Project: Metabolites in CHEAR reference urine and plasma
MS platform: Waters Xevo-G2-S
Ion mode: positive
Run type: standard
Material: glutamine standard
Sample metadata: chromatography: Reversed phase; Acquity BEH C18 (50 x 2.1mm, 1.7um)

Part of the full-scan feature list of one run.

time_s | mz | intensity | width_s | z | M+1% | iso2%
358 | 569.026 | 6.9e2 | 8 | - | - | -
358 | 141.985 | 6.6e2 | 7 | - | - | -
358 | 168.016 | 6.6e2 | 23 | - | - | -
358 | 288.935 | 5.7e2 | 11 | - | - | -
358 | 278.892 | 4.7e2 | 8 | - | - | -
358 | 525.128 | 4.3e2 | 11 | - | - | -
359 | 184.991 | 7.4e2 | 9 | - | - | -
359 | 539.051 | 6.3e2 | 5 | - | - | -
359 | 501.076 | 5.5e2 | 11 | - | - | -
359 | 108.070 | 4.0e2 | 11 | - | - | -
359 | 138.991 | 3.8e2 | 6 | - | - | -
359 | 569.049 | 3.6e2 | 14 | - | - | -
360 | 567.010 | 7.5e2 | 9 | - | - | -
360 | 90.526 | 6.7e2 | 6 | - | - | -
360 | 184.985 | 6.4e2 | 7 | - | - | -
360 | 276.047 | 5.0e2 | 8 | - | - | -
360 | 186.086 | 4.3e2 | 6 | - | - | -
360 | 525.106 | 4.2e2 | 6 | - | - | -
360 | 186.968 | 3.6e2 | 6 | - | - | -
360 | 567.048 | 2.8e2 | 19 | - | - | -
361 | 567.022 | 7.4e2 | 9 | - | - | -
361 | 226.956 | 6.0e2 | 8 | - | - | -
361 | 111.044 | 3.3e2 | 18 | - | - | -
362 | 158.001 | 5.2e2 | 6 | - | - | -
362 | 266.931 | 4.0e2 | 7 | - | - | -
363 | 509.998 | 5.9e2 | 12 | - | - | -
363 | 601.027 | 4.7e2 | 14 | - | - | -
363 | 146.978 | 4.1e2 | 9 | - | - | -
363 | 423.074 | 3.7e2 | 10 | - | - | -
363 | 372.049 | 2.6e2 | 11 | - | - | -
363 | 171.994 | 2.2e2 | 8 | - | - | -
364 | 195.539 | 8.1e2 | 18 | - | - | -
364 | 287.034 | 7.6e2 | 9 | - | - | -
364 | 280.086 | 5.5e2 | 8 | - | - | -
364 | 159.966 | 4.0e2 | 17 | - | - | -
364 | 266.944 | 3.9e2 | 18 | - | - | -
364 | 541.056 | 3.4e2 | 5 | - | - | -
365 | 337.108 | 7.9e2 | 9 | - | - | -
365 | 90.529 | 7.6e2 | 16 | - | - | -
365 | 239.066 | 5.9e2 | 22 | - | - | -
